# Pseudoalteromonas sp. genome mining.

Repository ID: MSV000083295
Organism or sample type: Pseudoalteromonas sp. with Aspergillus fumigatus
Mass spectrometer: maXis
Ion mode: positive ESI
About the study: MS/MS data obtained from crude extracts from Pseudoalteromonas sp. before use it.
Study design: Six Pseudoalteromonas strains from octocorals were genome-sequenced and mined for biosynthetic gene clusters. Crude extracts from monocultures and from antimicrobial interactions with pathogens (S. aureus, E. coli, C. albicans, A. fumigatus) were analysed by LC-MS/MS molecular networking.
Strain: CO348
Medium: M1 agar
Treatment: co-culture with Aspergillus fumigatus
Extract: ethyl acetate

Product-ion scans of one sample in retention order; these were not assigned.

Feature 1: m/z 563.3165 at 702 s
561.3218 100, 282.2786 58, 477.2671 35, 546.3310 33, 545.3244 32, 561.3736 29, 257.0799 28, 561.1232 20, 199.0812 17, 310.3087 16, 448.2640 15, 330.2973 14, 305.2471 14, 322.3134 14

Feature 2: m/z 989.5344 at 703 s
477.2729 100, 478.2732 39, 495.2849 36, 987.5998 17, 459.2645 17, 496.2843 12, 479.2797 9, 229.1568 8, 539.2509 7, 279.1728 7, 275.1024 7, 441.2527 6, 183.0749 5, 460.2570 4

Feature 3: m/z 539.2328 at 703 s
282.2737 100, 197.0789 70, 267.0308 35, 299.0589 35, 121.0976 29, 355.0700 29, 537.4045 24, 521.2437 23, 537.2758 20, 161.1315 19, 281.2979 18, 193.0838 18, 341.0173 18, 195.1023 17

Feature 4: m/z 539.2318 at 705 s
282.2761 100, 197.0794 32, 299.0620 19, 537.2380 19, 267.0007 16, 299.2970 16, 537.3936 14, 356.0640 13, 356.0964 12, 267.0370 11, 182.0464 10, 281.3037 8, 301.0469 8, 286.2008 8

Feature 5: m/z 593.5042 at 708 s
308.2542 100, 309.2561 26, 305.2410 12, 310.2586 7, 555.2550 7, 591.4951 5, 322.3118 5, 307.1144 4, 591.3600 4, 591.4170 4, 310.3194 3, 177.1095 3, 225.1140 3, 326.2198 3

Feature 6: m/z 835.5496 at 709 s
583.2708 100, 312.9840 98, 330.9960 91, 584.2751 91, 477.2587 66, 679.4655 62, 175.1292 59, 833.5812 58, 563.3741 57, 328.9751 56, 345.9917 56, 565.2679 56, 831.5295 54, 157.1205 54

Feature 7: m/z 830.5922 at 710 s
157.1204 100, 828.5512 30, 517.2682 29, 583.2803 27, 215.1630 22, 233.1702 20, 115.0726 20, 99.0795 19, 312.9826 17, 499.2582 17, 330.9917 15, 328.9828 15, 827.5030 14, 133.0839 13

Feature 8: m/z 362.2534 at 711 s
280.2608 100, 281.2627 19, 359.2293 7, 303.2458 5, 182.1910 4, 360.2634 4, 360.1967 4, 302.3356 4, 204.0795 4, 123.0471 4, 292.1949 4, 359.2648 4, 312.9714 3, 359.2029 3

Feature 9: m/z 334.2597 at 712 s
332.3151 100, 223.0713 50, 241.2656 43, 100.9590 42, 118.0628 41, 291.1830 40, 196.1135 39, 107.0876 37, 189.1575 37, 235.1413 33, 208.0258 32, 332.1963 32, 162.0486 31, 240.2664 31

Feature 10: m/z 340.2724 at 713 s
280.2602 100, 281.2617 27, 109.0959 8, 294.1702 6, 282.2538 6, 104.0698 5, 180.1044 5, 194.9715 4, 111.1197 4, 293.1459 4, 279.1752 4, 96.0565 4, 107.0852 4, 133.0778 4

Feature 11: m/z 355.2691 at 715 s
353.2570 100, 148.1101 91, 309.1843 70, 339.2427 63, 96.0797 59, 203.1380 51, 311.1911 50, 308.1295 50, 353.1576 49, 175.1428 45, 171.0965 44, 281.1690 44, 131.0371 41, 178.1129 41

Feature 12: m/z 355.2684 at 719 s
339.2398 100, 311.1951 67, 353.2628 66, 136.1095 59, 310.2094 46, 293.1823 45, 253.1575 38, 308.1311 37, 213.1521 35, 297.1365 35, 183.1156 34, 353.1929 33, 135.1142 32, 110.0943 31

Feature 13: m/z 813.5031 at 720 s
811.5134 100, 795.5305 31, 505.3354 31, 737.5162 23, 680.4637 21, 496.3306 21, 117.0882 20, 679.4647 19, 175.1300 16, 197.0755 16, 583.3898 14, 525.3475 14, 811.0376 14, 157.1250 14

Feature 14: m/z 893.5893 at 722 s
579.5369 100, 157.1190 76, 577.5134 50, 591.4927 45, 891.5792 45, 175.1334 42, 563.3776 42, 173.1170 39, 619.5272 38, 115.0729 37, 319.2131 30, 795.5189 30, 593.5051 29, 613.4821 28

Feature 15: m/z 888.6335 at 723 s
157.1221 100, 117.0878 22, 158.1248 20, 115.0712 15, 215.1614 15, 233.1694 13, 886.9318 12, 885.7057 12, 612.4231 12, 591.5050 11, 886.2523 11, 886.5949 10, 133.0843 10, 429.2954 10

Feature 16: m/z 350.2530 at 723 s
268.2611 100, 307.1606 15, 278.2839 14, 335.1828 11, 305.1744 10, 111.1156 10, 269.2654 10, 336.3155 8, 287.1331 8, 293.1295 8, 137.0322 7, 308.2146 7, 193.1212 7, 166.0821 7

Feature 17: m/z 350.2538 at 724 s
268.2624 100, 194.0756 12, 278.2844 11, 294.1716 10, 143.1157 10, 336.3339 10, 307.1208 10, 337.2431 7, 248.2108 7, 126.0556 7, 238.1339 7, 183.0868 7, 306.1472 7, 307.1611 6

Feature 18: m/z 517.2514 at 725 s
499.2548 100, 515.3482 59, 500.2620 29, 473.2779 15, 206.0410 11, 501.2634 11, 471.2545 7, 445.2733 6, 515.2491 6, 455.2770 5, 219.0670 5, 293.1926 5, 474.3065 4, 208.0742 4

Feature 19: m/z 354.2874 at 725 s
294.2768 100, 295.2784 16, 312.2946 2, 296.2860 2

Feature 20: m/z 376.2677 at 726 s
294.2762 100, 295.2876 23, 163.0863 15, 266.1782 15, 114.0865 15, 107.0495 15, 333.2477 15, 106.0652 15, 136.0336 14, 175.0826 14, 316.2542 14, 168.1470 14, 242.2517 14, 117.0630 14

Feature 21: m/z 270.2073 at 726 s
225.1584 100, 168.1002 58, 167.1155 31, 207.1461 25, 226.1563 23, 140.1079 11, 179.1188 10, 126.0888 8, 147.0825 7, 228.1482 7, 208.1556 6, 169.0984 5, 150.0879 5, 230.1374 5

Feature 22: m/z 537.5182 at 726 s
282.2764 100, 283.2834 20, 299.3042 18, 281.2932 17, 535.3806 3, 310.3106 3, 537.5262 3, 300.3062 3, 284.2885 3, 254.2392 3, 355.0666 2, 285.0430 2, 267.0372 2, 534.3962 2

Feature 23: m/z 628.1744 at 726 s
355.0684 100, 223.0622 56, 285.0070 42, 356.0707 41, 299.0613 39, 266.9986 32, 341.0186 30, 225.0402 25, 371.1018 20, 207.0274 18, 359.0286 16, 429.0827 16, 360.0280 14, 281.0460 14

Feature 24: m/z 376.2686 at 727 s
294.2731 100, 295.2846 32, 136.0704 10, 102.9879 8, 374.3138 7, 294.1465 7, 135.1216 7, 119.0940 6, 306.0882 6, 147.1243 5, 359.2632 5

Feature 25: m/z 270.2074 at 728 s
225.1578 100, 168.0994 47, 140.1043 33, 167.1172 26, 226.1536 21, 207.1452 18, 126.0891 11, 169.1093 7, 98.0574 6, 224.1271 6, 139.1208 5, 167.0711 5, 227.1575 4, 141.1078 4

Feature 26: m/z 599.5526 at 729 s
300.2876 100, 301.2921 26, 283.2598 21, 282.2768 8, 239.2347 4, 284.2641 4

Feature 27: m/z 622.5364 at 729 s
322.2703 100, 540.0026 22, 323.2747 18, 326.3050 15, 300.2863 13, 477.9897 8, 558.0164 7, 455.9832 7, 475.9912 6, 413.9721 4, 393.9662 4, 331.9492 4, 541.0114 4, 457.9819 3

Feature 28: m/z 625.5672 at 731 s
622.0294 100, 623.0294 50, 540.0039 20, 355.0721 17, 326.3033 11, 300.2895 9, 624.0373 9, 541.0081 9, 477.9888 8, 371.0985 7, 197.0780 7, 225.0438 6, 223.0655 6, 475.9908 6

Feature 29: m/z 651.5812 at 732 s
326.3011 100, 327.3060 16, 348.2838 12, 309.2705 10, 649.4570 10, 349.2821 9, 308.2815 8, 649.5244 6, 351.0593 6, 310.2759 6, 323.2771 6, 195.0478 5, 151.1067 5, 342.1315 5

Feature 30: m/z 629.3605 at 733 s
355.0693 100, 356.0717 56, 223.0609 55, 299.0638 42, 281.0472 39, 348.2887 37, 266.9936 31, 341.0207 28, 225.0409 26, 285.0058 24, 286.0115 21, 627.4041 19, 257.0817 19, 333.2046 17

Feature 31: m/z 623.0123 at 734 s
540.0070 100, 477.9876 42, 558.0153 33, 455.9897 28, 393.9716 27, 475.9934 21, 413.9767 14, 415.9732 14, 541.0067 10, 331.9541 9, 197.0797 8, 289.9440 8, 351.9536 7, 457.9813 7

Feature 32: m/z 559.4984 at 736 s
291.1962 100, 225.0390 56, 233.1687 53, 349.1921 51, 557.4053 48, 124.0866 48, 223.0623 40, 287.2056 39, 147.0800 38, 109.0998 35, 163.1105 34, 325.0346 34, 132.0863 33, 500.2340 33

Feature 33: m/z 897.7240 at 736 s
895.7363 100, 319.2240 65, 641.5204 23, 613.4791 21, 579.5288 21, 320.2327 20, 467.3028 15, 894.7192 11, 894.4376 11, 615.5093 11, 621.4337 10, 505.3262 10, 737.5041 10, 583.8865 10

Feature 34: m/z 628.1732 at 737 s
355.0700 100, 223.0637 57, 299.0583 53, 285.0077 40, 356.0695 37, 225.0403 35, 357.0617 28, 359.0243 28, 341.0160 23, 267.0030 20, 281.0487 13, 207.0307 12, 371.1027 11, 297.0759 10

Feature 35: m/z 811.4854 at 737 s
809.4915 100, 197.0793 21, 124.0763 8, 177.1097 8, 505.3447 8, 554.3748 8, 173.0933 7, 380.2414 7, 797.5412 7, 467.3161 7, 117.0919 7, 409.2605 6, 215.1630 6, 621.4246 6

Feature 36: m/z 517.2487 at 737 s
499.2542 100, 500.2585 25, 515.3525 22, 473.2737 22, 481.2447 12, 299.0966 9, 231.0441 9, 206.0411 9, 293.1810 9, 471.2452 9, 136.0559 9, 471.2705 8, 474.2726 8, 310.3073 7

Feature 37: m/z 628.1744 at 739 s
355.0682 100, 223.0620 54, 285.0098 40, 225.0404 37, 281.0484 35, 267.0005 31, 299.0589 28, 341.0151 27, 356.0694 26, 357.0691 19, 359.0249 18, 429.0900 17, 224.0652 15, 267.9955 11

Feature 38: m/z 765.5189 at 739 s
763.5253 100, 101.0719 14, 117.0907 13, 157.1013 12, 102.0680 11, 197.0815 10, 447.2957 10, 737.5091 10, 175.1269 9, 438.2788 8, 762.0105 8, 563.3676 7, 190.1262 7, 231.0932 7

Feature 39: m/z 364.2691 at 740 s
282.2768 100, 283.2804 17, 182.1116 5, 193.1306 5, 108.0389 4, 111.0766 4, 301.1425 4, 112.0332 4, 362.1544 3, 237.0649 3, 266.9964 3, 194.0827 3, 136.0743 3, 121.0891 3

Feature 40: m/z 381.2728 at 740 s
291.1698 100, 336.2259 89, 234.1107 51, 337.2304 32, 180.0970 28, 236.1263 26, 112.0715 21, 322.2143 17, 250.1410 16, 126.0865 16, 235.1081 14, 379.2786 13, 263.1444 11, 207.2053 11

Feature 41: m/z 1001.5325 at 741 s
983.5461 100, 495.2890 46, 477.2734 46, 459.2612 44, 355.0685 38, 984.5413 35, 496.2870 28, 356.0657 24, 478.2842 21, 966.5699 20, 737.4988 16, 273.1671 14, 517.2656 14, 213.1102 14

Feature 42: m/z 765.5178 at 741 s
763.5450 100, 197.0780 75, 146.0898 74, 168.1005 72, 679.4595 71, 133.0865 68, 177.1142 62, 102.0631 58, 737.5000 55, 438.2884 54, 389.2434 51, 680.4524 48, 157.0909 43, 233.1738 43

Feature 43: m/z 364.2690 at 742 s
282.2769 100, 283.2861 8, 308.2990 8, 194.0774 3, 216.1121 3, 263.1365 3, 144.0814 3, 149.0162 3, 347.1574 3, 251.2555 3, 284.2731 3, 193.0761 3, 282.3476 3, 232.2058 2

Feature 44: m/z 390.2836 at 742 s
308.2894 100, 330.2727 18, 282.2780 16, 309.2975 14, 152.0696 9, 98.1032 9, 372.3190 9, 149.0187 8, 107.0484 7, 225.0506 7, 223.0577 7, 388.2100 7, 331.2006 7, 295.2767 6

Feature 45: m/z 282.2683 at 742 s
199.1143 100, 181.0999 93, 239.1423 92, 280.2534 88, 99.0433 87, 121.0993 87, 141.0660 86, 237.1286 81, 125.0915 77, 172.1742 73, 176.0814 71, 221.1265 70, 223.2053 70, 134.0960 67

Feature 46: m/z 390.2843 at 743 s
308.2943 100, 309.3003 31, 330.2777 14, 107.0480 12, 152.0692 11, 149.0133 9, 105.0696 7, 278.1678 7, 310.3021 7, 283.2736 6, 128.0674 6, 344.3288 6, 153.0966 6, 224.1637 6

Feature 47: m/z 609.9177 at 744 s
355.0698 100, 356.0649 25, 357.0665 22, 175.1313 22, 117.0891 21, 233.1730 14, 239.0887 14, 281.0466 13, 186.1242 12, 266.9990 12, 299.0586 11, 593.3395 11, 607.4198 11, 415.0280 9

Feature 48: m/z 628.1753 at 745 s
355.0684 100, 223.0610 58, 299.0598 40, 356.0696 38, 285.0083 34, 281.0471 32, 225.0415 30, 266.9954 23, 357.0668 18, 371.0981 16, 341.0185 15, 359.0258 15, 300.0603 12, 207.0316 10

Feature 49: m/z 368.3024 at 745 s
308.2910 100, 309.2934 21, 224.2317 9, 266.9886 9, 366.1812 8, 308.0879 6, 305.1732 6, 324.3258 6, 366.3798 6, 119.0820 5, 182.0581 5, 173.1292 5, 311.2016 5, 260.1184 5

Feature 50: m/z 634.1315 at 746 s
358.0653 100, 357.0656 81, 223.0615 77, 356.0717 49, 355.0689 47, 302.0556 34, 225.0621 31, 359.0659 30, 285.0063 29, 287.0018 29, 286.0086 28, 631.3571 27, 167.0517 25, 342.0157 24

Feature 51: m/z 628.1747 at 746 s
355.0686 100, 223.0608 56, 299.0584 50, 356.0696 38, 225.0404 36, 281.0490 34, 285.0081 34, 266.9983 29, 357.0657 24, 359.0291 23, 371.1003 17, 341.0160 16, 286.0079 15, 207.0307 12

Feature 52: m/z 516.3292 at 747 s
499.2545 100, 473.2762 40, 500.2550 35, 474.2768 17, 445.2783 16, 482.2442 11, 495.3183 11, 190.0411 10, 514.4528 10, 371.2323 9, 501.2562 9, 115.0724 9, 495.8247 9, 145.0987 9

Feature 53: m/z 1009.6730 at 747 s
157.1210 100, 175.1328 75, 1005.7499 65, 117.0894 64, 1007.4015 60, 963.5906 48, 1008.1297 41, 160.1147 40, 477.2739 40, 252.1368 38, 1007.7842 38, 186.1238 38, 728.4828 36, 118.0961 36

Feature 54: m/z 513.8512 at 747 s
499.2539 100, 157.1179 51, 261.1204 47, 493.2699 37, 475.2573 36, 458.2249 35, 135.0758 35, 182.0388 31, 251.1843 30, 392.2130 30, 321.1797 26, 267.2006 25, 473.2637 25, 401.2401 24

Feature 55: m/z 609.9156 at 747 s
355.0635 100, 175.1333 42, 266.9881 34, 233.1736 26, 389.2493 25, 341.0627 23, 357.0764 22, 593.3179 20, 197.1173 19, 607.4818 19, 371.2425 18, 188.1059 17, 240.0929 17, 429.8051 16

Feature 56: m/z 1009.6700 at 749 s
175.1262 100, 233.1695 70, 157.1227 70, 467.3003 54, 1008.0107 53, 1007.7339 52, 517.2628 49, 1007.4318 48, 177.1111 44, 757.9894 43, 1007.6423 41, 295.1825 39, 612.4512 39, 251.0976 37

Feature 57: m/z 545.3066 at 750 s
197.0791 100, 305.1411 38, 272.0956 38, 257.0798 29, 219.0569 25, 543.3932 24, 121.0971 24, 173.1291 23, 393.2025 23, 145.0965 22, 258.0807 22, 543.3094 20, 120.0811 18, 189.1298 18

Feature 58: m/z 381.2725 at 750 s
291.1673 100, 336.2255 78, 234.1107 56, 146.1130 26, 337.2342 24, 128.1055 17, 263.1342 17, 292.1795 16, 226.1570 16, 112.0722 15, 334.2081 13, 236.1209 11, 294.2813 10, 225.1566 10

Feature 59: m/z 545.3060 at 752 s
305.1338 100, 336.2882 75, 193.0102 59, 257.0724 42, 133.1000 35, 338.2928 35, 229.0497 33, 323.1456 31, 413.2586 27, 260.1320 24, 275.1491 23, 135.1120 23, 264.1377 23, 506.1763 22

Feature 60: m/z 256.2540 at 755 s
102.0873 100, 212.1255 60, 214.2157 37, 116.1045 34, 186.1887 26, 103.1204 23, 210.1184 21, 183.1128 18, 111.0822 18, 114.0904 17, 135.0962 16, 140.0815 16, 211.1094 15, 238.0954 15

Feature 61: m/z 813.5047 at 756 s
811.5035 100, 117.0913 14, 810.4969 13, 429.2772 11, 622.4215 11, 177.1121 10, 525.8616 9, 679.4582 9, 809.4751 9, 810.2032 9, 438.2895 8, 176.0726 7, 167.1024 7, 554.3813 7

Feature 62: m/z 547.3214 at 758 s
545.3671 100, 524.3411 5, 193.0107 3, 257.0683 2, 296.2084 2, 272.0971 2, 305.1425 2, 545.2700 2

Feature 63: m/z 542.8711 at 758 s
197.0783 100, 198.0819 15, 133.0993 12, 157.1213 12, 263.1296 11, 149.1320 10, 139.1115 9, 237.1054 9, 540.2502 9, 231.1003 8, 173.0554 8, 211.0949 8, 121.1002 8, 109.1008 6

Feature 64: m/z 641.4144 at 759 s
118.0888 100, 389.2490 86, 117.0884 81, 233.1679 74, 175.1240 69, 131.0863 66, 621.4162 64, 371.2433 51, 243.1897 51, 620.2822 49, 322.2567 48, 639.8896 48, 554.3692 46, 309.1283 45

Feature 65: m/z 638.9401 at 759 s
117.0873 100, 313.1972 79, 291.2113 79, 233.1722 78, 176.1306 67, 175.1303 63, 636.1540 56, 637.4313 51, 621.4132 47, 447.2877 43, 603.3994 43, 350.2666 38, 635.4086 37, 204.1536 33

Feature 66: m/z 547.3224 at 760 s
545.3665 100, 257.0786 9, 193.0140 6, 524.3337 4, 272.1031 4, 154.0621 2, 535.0482 2, 363.2525 2

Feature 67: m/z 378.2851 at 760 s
296.2912 100, 291.1693 33, 250.1426 28, 336.2241 25, 297.3038 19, 112.0734 16, 207.1673 15, 277.1613 13, 234.1274 13, 336.2840 13, 126.0888 12, 333.2908 12, 263.1341 12, 299.2050 12

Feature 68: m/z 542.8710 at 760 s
197.0794 100, 157.1202 29, 189.1600 23, 215.1594 20, 149.1288 16, 221.0856 16, 198.0801 16, 237.0992 13, 540.2482 13, 161.1299 12, 505.3458 12, 255.0996 11, 211.0994 11, 273.1113 10

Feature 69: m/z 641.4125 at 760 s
117.0885 100, 175.1332 97, 233.1734 96, 429.2789 60, 621.4165 43, 331.2064 40, 389.2491 39, 291.2088 36, 313.1940 36, 639.4552 36, 189.1263 33, 603.3990 31, 639.3961 29, 371.2471 29

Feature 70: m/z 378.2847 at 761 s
296.2929 100, 291.1690 45, 336.2245 44, 297.3012 28, 126.0942 12, 376.2918 12, 124.0837 10, 279.1697 10, 219.1334 9, 296.3366 9, 358.3498 9, 202.0110 9, 333.2212 9, 141.1287 8

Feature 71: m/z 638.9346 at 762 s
175.1322 100, 186.1276 88, 117.0896 75, 291.2175 56, 488.3220 43, 273.1824 42, 635.1582 42, 137.0989 41, 233.1719 41, 563.3871 39, 447.2848 37, 637.3990 35, 505.3245 34, 603.8972 34

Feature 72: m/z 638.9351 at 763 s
371.2431 100, 175.1297 90, 331.2086 83, 244.1689 77, 117.0900 63, 215.1504 58, 389.2379 57, 623.4135 51, 635.7618 45, 157.1032 44, 233.1695 44, 409.2655 41, 621.4241 41, 195.1087 39

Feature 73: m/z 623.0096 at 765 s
540.0038 100, 477.9871 33, 393.9726 21, 558.0190 21, 475.9905 20, 413.9749 12, 331.9508 12, 415.9692 12, 455.9837 11, 289.9393 8, 351.9635 8, 373.9647 7, 329.9619 7, 371.9713 6

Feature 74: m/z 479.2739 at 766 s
183.0738 100, 281.1870 73, 182.0797 71, 107.0492 58, 239.1376 57, 140.0689 54, 461.2813 48, 123.0408 48, 295.2036 46, 147.1162 46, 164.0665 42, 121.0968 42, 253.1920 38, 323.1960 37

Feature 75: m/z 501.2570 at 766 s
206.0434 100, 459.2748 87, 483.2582 67, 473.2677 38, 149.1310 34, 207.0754 34, 271.0641 31, 257.0734 30, 173.0755 27, 158.0853 27, 273.1203 27, 204.8268 25, 259.0446 25, 273.0852 25

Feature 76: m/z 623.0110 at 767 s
540.0073 100, 477.9890 45, 393.9666 40, 558.0172 32, 475.9929 21, 455.9818 20, 621.4244 18, 541.0096 15, 415.9664 14, 413.9739 13, 351.9609 12, 331.9489 12, 353.9496 10, 457.9844 9

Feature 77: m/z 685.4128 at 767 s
683.4962 100, 683.4536 86, 177.1146 61, 438.2878 60, 505.3351 59, 447.2976 58, 497.2741 58, 409.2831 54, 679.4548 49, 371.2313 49, 313.1951 47, 95.0860 45, 621.4346 44, 235.0979 42

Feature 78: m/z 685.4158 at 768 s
496.3214 100, 380.7622 78, 225.0452 70, 563.3906 67, 186.1211 65, 409.2619 63, 447.2865 60, 497.2698 55, 641.4470 55, 496.2674 53, 505.3357 51, 683.2665 49, 683.4488 49, 440.2022 46

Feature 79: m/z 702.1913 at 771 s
355.0668 100, 285.0070 32, 299.0572 31, 223.0601 28, 341.0186 23, 225.0390 23, 281.0504 23, 356.0672 21, 429.0845 21, 359.0265 20, 357.0659 17, 360.0261 15, 371.0976 14, 266.9982 11

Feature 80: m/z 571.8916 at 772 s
157.1227 100, 215.1569 96, 539.2412 45, 545.3762 43, 183.0786 40, 318.1331 35, 404.8260 35, 553.3318 33, 354.2858 33, 137.0928 31, 429.2732 30, 483.1278 30, 519.3263 29, 348.2838 29

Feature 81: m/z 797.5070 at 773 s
795.5200 100, 197.0774 6, 175.1162 4, 198.0845 4, 794.4976 4, 793.4987 4, 353.1790 3, 515.3415 3, 609.4030 3, 507.2510 3, 478.2620 3, 795.3210 3, 177.1155 3, 447.2857 3

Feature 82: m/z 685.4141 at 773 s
359.0285 100, 355.0684 70, 341.0122 53, 223.0631 52, 285.0110 45, 360.0249 44, 361.0269 36, 225.0402 33, 149.0443 33, 683.5102 29, 356.0649 23, 429.0852 20, 343.0128 19, 371.1074 18

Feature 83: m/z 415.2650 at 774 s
381.2841 100, 336.2302 36, 171.0014 29, 234.1725 24, 234.1048 23, 291.1695 22, 413.2713 20, 189.0153 19, 173.1337 18, 322.2154 18, 413.3311 17, 217.1957 16, 123.0938 16, 157.0926 16

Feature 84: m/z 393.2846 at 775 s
149.0216 100, 150.0219 11, 353.0564 7, 181.1001 6, 224.1587 5, 391.2641 5, 115.0741 5, 308.0649 5, 349.2002 5, 136.1154 4, 376.2549 4, 235.1740 4, 151.0211 4, 197.1233 4

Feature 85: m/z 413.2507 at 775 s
301.1428 100, 302.1397 26, 189.0113 18, 381.2801 13, 411.3138 13, 322.2056 12, 395.3653 12, 281.1071 11, 190.0241 11, 411.2693 10, 147.1145 10, 329.1718 10, 157.0106 10, 349.1913 10

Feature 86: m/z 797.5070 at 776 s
795.5173 100, 462.3468 6, 149.0209 4, 795.3298 3, 793.5083 2, 413.2719 2

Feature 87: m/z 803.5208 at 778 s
413.2647 100, 414.2666 25, 301.1393 12, 415.2717 4, 189.0126 3

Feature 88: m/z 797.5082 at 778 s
795.5192 100, 795.3411 5, 793.5006 4, 794.5015 4, 438.2791 3, 175.1357 3, 406.3212 3, 425.0702 2, 621.4122 2, 554.3771 2, 795.0410 2

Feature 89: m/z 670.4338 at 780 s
233.1726 100, 117.0885 95, 186.1230 73, 175.1307 70, 215.1407 60, 389.2586 58, 525.3519 58, 124.0779 58, 621.4185 56, 102.0658 47, 208.1253 46, 447.3004 44, 668.7526 43, 467.3065 42

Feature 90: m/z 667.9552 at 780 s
175.1303 100, 233.1718 85, 117.0881 65, 371.2421 57, 447.2862 51, 661.4496 51, 313.1913 46, 157.1026 39, 234.1706 38, 621.4295 37, 255.1560 35, 545.3607 33, 176.1322 32, 498.6656 32

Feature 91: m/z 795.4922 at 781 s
793.5086 100, 197.0835 53, 496.3318 26, 505.3387 25, 133.0817 24, 506.3381 23, 467.3112 23, 175.1274 22, 142.1581 20, 679.4546 20, 146.0941 20, 225.1577 20, 233.1723 19, 117.0872 18
